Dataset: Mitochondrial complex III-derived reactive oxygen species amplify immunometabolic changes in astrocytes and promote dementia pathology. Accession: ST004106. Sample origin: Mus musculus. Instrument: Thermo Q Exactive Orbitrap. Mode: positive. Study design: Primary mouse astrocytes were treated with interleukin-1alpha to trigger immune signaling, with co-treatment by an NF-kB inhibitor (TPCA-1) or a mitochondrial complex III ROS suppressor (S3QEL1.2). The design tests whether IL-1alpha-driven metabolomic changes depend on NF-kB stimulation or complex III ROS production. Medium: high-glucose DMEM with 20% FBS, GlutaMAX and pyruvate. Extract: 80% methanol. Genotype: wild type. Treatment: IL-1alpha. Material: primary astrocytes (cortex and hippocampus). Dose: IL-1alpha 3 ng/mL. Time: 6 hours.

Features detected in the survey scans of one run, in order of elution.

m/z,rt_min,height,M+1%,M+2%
357.249,13.79,3.0e5,20,-
588.073,13.79,6.5e4,-,-
192.050,13.83,1.7e5,-,-
249.071,13.83,7.1e4,-,-
347.972,13.85,8.4e4,-,-
524.882,13.85,5.4e4,-,-
304.024,13.85,5.1e4,-,-
140.995,13.85,4.4e4,-,-
187.000,13.87,3.8e5,-,-
118.083,13.87,5.1e4,-,-
135.055,13.87,3.8e4,-,-
404.922,13.90,1.5e5,18,-
556.137,13.90,7.1e4,25,-
228.026,13.90,5.1e4,-,-
502.899,13.90,4.5e4,-,-
208.982,13.92,1.9e5,-,-
230.964,13.92,9.6e4,-,-
204.026,13.92,8.1e4,-,-
426.904,13.92,5.2e4,-,-
330.072,13.94,7.8e4,-,-
328.940,13.94,6.5e4,-,-
442.146,13.98,2.5e5,30,-
238.037,13.98,1.5e5,-,-
464.128,13.98,5.0e4,-,-
295.093,14.00,3.9e4,-,-
305.097,14.02,1.4e5,-,-
277.102,14.02,9.7e4,-,-
327.079,14.02,7.8e4,-,-
218.149,14.05,6.9e4,-,-
420.929,14.05,4.5e4,-,-
379.915,14.07,2.1e5,-,-
590.088,14.07,7.7e4,21,-
477.879,14.07,6.0e4,-,-
158.922,14.07,4.5e4,-,-
399.889,14.07,4.2e4,-,-
262.906,14.09,1.2e5,-,-
380.857,14.09,8.8e4,-,-
243.983,14.11,1.2e5,-,-
142.948,14.13,3.8e5,-,-
458.847,14.13,9.8e4,-,-
322.965,14.13,9.0e4,-,-
259.956,14.13,3.8e4,-,-
240.924,14.16,1.2e5,-,-
300.891,14.16,4.4e4,-,-
499.861,14.16,4.3e4,-,-
401.897,14.16,4.2e4,-,-
377.000,14.18,1.7e5,-,-
263.087,14.18,1.4e5,-,-
372.045,14.18,1.2e5,-,-
281.938,14.18,4.1e4,-,-
245.076,14.18,3.7e4,-,-
183.974,14.20,1.1e5,-,-
191.139,14.20,9.0e4,-,-
313.063,14.20,7.2e4,-,-
291.082,14.22,1.1e5,-,-
496.832,14.22,3.8e4,-,-
164.930,14.24,4.8e4,-,-
249.071,14.31,2.4e5,9,-
271.053,14.31,4.2e4,-,-
212.953,14.33,6.0e4,-,-
386.912,14.35,5.7e4,-,-
436.856,14.35,5.2e4,-,-
379.906,14.35,5.0e4,-,-
724.877,14.37,8.8e4,-,-
822.844,14.37,4.0e4,47,-
702.897,14.39,1.7e5,26,21
444.031,14.39,1.4e5,-,-
626.903,14.39,1.3e5,23,17
190.971,14.39,8.6e4,-,-
508.942,14.39,7.7e4,-,-
210.016,14.39,6.7e4,-,-
674.925,14.39,4.3e4,-,-
772.902,14.39,3.9e4,-,-
192.005,14.39,3.7e4,-,-
239.138,14.41,2.5e5,14,-
168.989,14.41,1.5e5,-,-
241.154,14.41,5.4e4,-,-
186.016,14.43,5.8e4,-,-
569.953,14.43,4.4e4,-,-
990.913,14.43,3.8e4,-,-
604.921,14.46,3.2e5,24,19
524.955,14.46,2.2e5,13,-
564.997,14.46,1.8e5,24,18
621.940,14.46,1.7e5,26,18
719.915,14.46,1.3e5,23,-
541.981,14.46,8.0e4,-,-
202.997,14.46,5.9e4,-,-
528.941,14.46,5.2e4,-,-
277.031,14.46,4.1e4,-,-
142.938,14.48,2.4e5,-,-
300.973,14.48,1.6e5,-,-
374.941,14.48,1.3e5,-,-
133.028,14.48,9.2e4,-,-
262.887,14.48,8.4e4,-,-
248.076,14.48,5.9e4,-,-
120.055,14.48,4.4e4,-,-
528.923,14.48,4.4e4,-,-
453.863,14.48,4.0e4,-,-
540.997,14.48,3.7e4,-,-
244.023,14.50,2.4e5,-,-
137.983,14.50,1.1e5,-,-
431.890,14.50,7.0e4,-,-
379.895,14.50,5.5e4,-,-
252.976,14.50,5.2e4,-,-
448.908,14.50,4.3e4,-,-
436.845,14.52,6.4e4,-,-
257.932,14.52,5.2e4,-,-
246.021,14.52,3.9e4,-,-
183.965,14.54,1.7e5,-,-
357.923,14.54,1.6e5,14,-
278.909,14.54,4.8e4,-,-
181.014,14.54,4.3e4,-,-
506.959,14.56,1.9e5,-,-
414.872,14.56,8.0e4,-,-
155.079,14.56,4.5e4,-,-
546.986,14.65,3.3e5,22,9
701.913,14.65,1.1e5,-,-
118.082,14.65,5.9e4,-,-
625.919,14.65,5.9e4,-,-
522.987,14.67,2.2e5,19,-
248.096,14.67,4.8e4,-,-
603.937,14.69,2.6e5,24,12
507.959,14.69,1.0e5,-,-
723.890,14.69,5.8e4,-,-
310.008,14.69,4.0e4,-,-
115.086,14.71,3.1e5,7,-
527.941,14.71,8.6e4,-,-
365.049,14.71,3.8e4,-,-
251.159,14.73,1.5e5,15,-
189.134,14.77,7.7e4,-,-
697.986,14.77,3.8e4,-,-
275.024,14.79,3.0e5,14,-
354.006,14.79,2.8e5,17,13
256.029,14.79,1.4e5,15,-
375.988,14.79,7.1e4,-,-
274.040,14.79,6.1e4,-,-
264.053,14.82,4.4e4,-,-
779.608,14.84,5.1e4,-,-
362.984,14.84,4.4e4,-,-
410.957,14.86,1.5e5,16,13
236.998,14.86,1.1e5,-,-
432.939,14.86,1.1e5,21,-
508.933,14.86,4.6e4,-,-
277.022,14.86,3.7e4,-,-
357.933,14.88,2.2e5,-,-
414.883,14.88,1.5e5,-,-
297.006,14.88,1.0e5,-,-
322.992,14.88,6.5e4,-,-
161.121,14.88,3.8e4,-,-
334.961,14.88,3.7e4,-,-
163.107,14.90,5.1e4,-,-
181.028,14.92,1.1e5,-,-
436.865,14.92,9.9e4,-,-
246.109,14.92,4.4e4,-,-
103.086,14.94,3.2e5,-,-
222.054,14.94,4.4e4,-,-
714.808,14.99,6.4e4,-,-
161.134,14.99,5.9e4,-,-
714.725,14.99,5.4e4,-,-
306.075,14.99,4.7e4,-,-
72.081,15.01,7.1e4,-,-
183.110,15.05,2.3e5,7,-
302.980,15.05,3.7e4,-,-
162.125,15.07,7.5e4,-,-
281.074,15.07,5.6e4,-,-
243.118,15.07,4.4e4,-,-
714.473,15.10,5.3e4,-,-
380.857,15.10,5.1e4,-,-
779.517,15.10,5.0e4,-,-
714.558,15.10,4.5e4,95,-
779.426,15.10,4.4e4,-,-
477.879,15.12,3.7e4,-,-
300.983,15.14,2.6e5,16,-
262.906,15.14,1.0e5,-,-
340.062,15.14,9.2e4,-,-
420.929,15.14,4.2e4,-,-
456.966,15.14,3.7e4,-,-
434.984,15.16,1.3e5,-,-
322.965,15.16,9.0e4,-,-
458.847,15.16,6.4e4,-,-
446.083,15.16,4.2e4,-,-
452.011,15.16,4.0e4,-,-
285.009,15.16,3.8e4,-,-
424.101,15.18,2.7e5,16,-
183.974,15.18,1.0e5,-,-
118.082,15.18,5.8e4,-,-
412.894,15.18,4.4e4,-,-
300.891,15.20,4.4e4,-,-
266.966,15.20,3.7e4,-,-
379.915,15.22,1.5e5,-,-
207.081,15.22,8.5e4,-,-
281.938,15.22,4.4e4,-,-
243.983,15.25,1.7e5,-,-
372.034,15.25,1.6e5,10,-
240.924,15.25,7.3e4,-,-
164.930,15.25,7.2e4,-,-
284.959,15.25,5.3e4,-,-
487.212,15.25,4.6e4,-,-
401.897,15.25,4.0e4,-,-
322.915,15.25,3.9e4,-,-
466.112,15.33,6.1e4,-,-
545.982,15.36,3.7e4,-,-
585.958,15.38,4.8e4,-,-
563.976,15.40,3.5e5,23,-
643.942,15.40,2.0e5,29,16
741.919,15.40,9.9e4,-,-
581.003,15.40,9.4e4,24,-
665.925,15.40,7.1e4,29,-
763.900,15.40,5.3e4,-,-
586.992,15.42,1.7e5,25,17
562.993,15.42,1.5e5,16,-
545.963,15.44,1.4e5,26,-
565.974,15.46,5.5e4,-,-
223.082,15.46,4.6e4,-,-
326.163,15.46,4.4e4,-,-
341.002,15.51,1.5e5,-,-
358.029,15.51,6.0e4,-,-
325.160,15.53,3.1e5,-,-
347.141,15.53,4.2e4,-,-
147.105,15.57,1.8e5,-,-
174.123,15.57,3.9e4,-,-
463.012,15.59,1.2e5,15,-
670.101,15.59,3.9e4,-,-
189.134,15.61,9.4e4,-,-
202.180,15.63,3.3e5,-,-
130.080,15.63,8.3e4,-,-
120.102,15.63,7.2e4,-,-
138.066,15.63,3.7e4,-,-
692.071,15.66,5.3e4,-,-
714.809,15.66,4.0e4,-,-
147.106,15.68,4.4e5,-,-
154.044,15.68,3.0e5,-,-
130.090,15.68,1.1e5,-,-
147.101,15.68,7.4e4,-,-
147.129,15.68,6.1e4,-,-
130.093,15.68,4.8e4,-,-
158.165,15.68,4.2e4,-,-
779.700,15.68,4.0e4,-,-
234.076,15.70,1.3e5,-,-
267.070,15.70,9.1e4,-,-
111.091,15.70,7.2e4,-,-
308.217,15.70,6.0e4,-,-
405.008,15.72,3.4e5,12,-
258.109,15.72,1.3e5,-,-
511.138,15.72,1.3e5,35,-
146.165,15.72,9.0e4,-,-
533.123,15.72,6.1e4,-,-
155.081,15.72,4.3e4,-,-
293.217,15.74,3.0e5,14,-
435.145,15.74,9.3e4,-,-
112.075,15.74,7.2e4,-,-
291.112,15.74,6.3e4,-,-
149.023,15.74,4.7e4,-,-
727.145,15.76,3.6e5,27,11
413.163,15.76,2.8e5,24,-
315.187,15.76,2.4e5,25,18
422.035,15.76,1.8e5,-,-
749.128,15.76,1.6e5,22,-
581.040,15.76,1.1e5,-,-
603.024,15.76,8.7e4,-,-
337.169,15.76,7.5e4,-,-
101.107,15.76,7.3e4,-,-
873.250,15.76,7.3e4,37,-
714.725,15.76,7.1e4,-,-
559.268,15.76,3.7e4,-,-
340.189,15.78,6.0e4,-,-
268.060,15.78,5.2e4,-,-
425.014,15.78,4.9e4,-,-
857.468,15.78,4.9e4,-,-
195.122,15.78,4.6e4,-,-
399.143,15.78,4.5e4,-,-
600.071,15.78,4.1e4,-,-
122.096,15.80,1.2e5,-,-
147.102,15.80,1.0e5,-,-
147.125,15.80,8.7e4,-,-
102.091,15.80,7.6e4,-,-
275.207,15.80,6.9e4,-,-
513.127,15.80,5.9e4,-,-
74.023,15.80,4.9e4,-,-
131.083,15.80,4.9e4,-,-
406.061,15.80,4.2e4,-,-
363.046,15.80,4.1e4,-,-
289.053,15.82,1.7e5,-,-
130.082,15.82,9.9e4,-,-
320.217,15.82,7.8e4,-,-
104.082,15.82,5.6e4,-,-
714.641,15.82,4.5e4,-,-
267.058,15.84,3.3e5,-,-
251.085,15.84,1.4e5,20,18
387.029,15.84,1.2e5,-,-
387.017,15.84,1.1e5,-,-
484.994,15.84,6.7e4,-,-
147.065,15.84,5.1e4,-,-
269.056,15.84,4.5e4,-,-
191.076,15.86,2.5e5,-,-
289.040,15.86,1.2e5,-,-
327.079,15.86,1.1e5,-,-
329.068,15.86,4.6e4,-,-
365.035,15.89,1.8e5,14,-
250.037,15.89,7.6e4,-,-
311.035,15.89,3.9e4,-,-
117.102,15.91,3.8e4,-,-
175.109,15.97,2.3e5,-,-
166.054,16.06,2.0e5,-,-
74.096,16.06,2.0e5,-,-
115.095,16.08,7.7e4,-,-
175.101,16.10,7.6e4,-,-
90.091,16.10,5.8e4,-,-
175.133,16.12,1.0e5,-,-
226.072,16.12,7.2e4,-,-
175.105,16.14,1.2e5,-,-
175.096,16.14,6.1e4,-,-
168.052,16.14,4.9e4,-,-
184.045,16.16,1.6e5,-,-
70.065,16.18,1.6e5,-,-
175.102,16.18,8.2e4,-,-
181.162,16.18,5.6e4,-,-
172.152,16.18,4.6e4,-,-
161.117,16.18,4.4e4,-,-
195.122,16.18,4.4e4,-,-
131.129,16.18,3.8e4,-,-
177.119,16.20,8.9e4,-,-
157.108,16.20,8.1e4,-,-
491.018,16.20,8.0e4,-,-
114.102,16.20,4.9e4,-,-
259.106,16.20,4.4e4,-,-
164.143,16.20,3.9e4,-,-
336.091,16.23,1.4e5,-,-
207.081,16.25,8.2e4,-,-
386.206,16.27,1.5e5,-,-
317.059,16.27,1.5e5,-,-
371.212,16.27,9.8e4,-,-
469.189,16.27,3.9e4,-,-
130.097,16.29,4.3e5,7,-
257.109,16.29,2.2e5,-,-
349.230,16.29,2.1e5,14,-
219.082,16.29,1.7e5,-,-
317.046,16.29,1.6e5,23,-
298.135,16.29,9.9e4,-,-
253.095,16.29,7.4e4,-,-
97.076,16.29,5.8e4,-,-
213.074,16.29,5.7e4,-,-
399.049,16.29,4.7e4,-,-
371.199,16.29,4.4e4,-,-
295.077,16.31,3.2e5,10,-
279.091,16.31,1.6e5,-,-
157.108,16.31,8.1e4,-,-
469.175,16.31,5.2e4,-,-
265.025,16.33,5.0e4,-,-
357.074,16.33,3.8e4,-,-
393.041,16.35,1.4e5,-,-
295.065,16.35,1.2e5,-,-
415.023,16.35,1.0e5,-,-
142.035,16.35,9.2e4,-,-
355.085,16.35,9.0e4,-,-
513.000,16.35,6.1e4,-,-
415.036,16.35,5.9e4,-,-
175.136,16.37,8.2e4,-,-
210.100,16.37,4.9e4,-,-
175.099,16.37,4.8e4,-,-
162.034,16.39,8.1e4,-,-
185.164,16.39,3.9e4,-,-
118.090,16.41,5.7e4,-,-
901.745,16.41,4.6e4,-,-
125.025,16.41,3.9e4,-,-
116.107,16.41,3.7e4,-,-
228.232,16.41,3.7e4,-,-
187.037,16.44,4.4e4,-,-
204.044,16.46,6.8e4,-,-
262.906,16.54,1.0e5,-,-
176.139,16.54,5.9e4,-,-
285.009,16.54,5.1e4,-,-
165.045,16.54,3.9e4,-,-
190.138,16.56,9.6e4,-,-
414.884,16.56,5.6e4,-,-
458.847,16.56,5.4e4,-,-
337.933,16.56,3.7e4,-,-
357.933,16.59,1.0e5,-,-
240.924,16.59,6.6e4,-,-
401.897,16.63,4.1e4,-,-
128.107,16.65,5.8e4,-,-
412.894,16.65,4.7e4,-,-
355.944,16.65,3.8e4,-,-
309.094,16.67,4.2e4,-,-
902.019,16.78,3.9e4,-,-
561.981,16.80,4.5e4,-,-
539.999,16.80,3.8e4,-,-
360.032,16.82,8.0e4,-,-
407.054,16.82,4.8e4,-,-
264.011,16.82,4.6e4,-,-
304.066,16.84,1.3e5,-,-
366.040,16.84,9.5e4,-,-
442.022,16.84,8.0e4,-,-
385.072,16.84,7.9e4,25,-
464.003,16.84,5.5e4,-,-
464.017,16.84,4.7e4,-,-
122.060,16.95,4.3e4,-,-
88.076,16.97,9.0e4,-,-
341.959,17.06,3.9e4,-,-
379.915,17.08,9.2e4,-,-
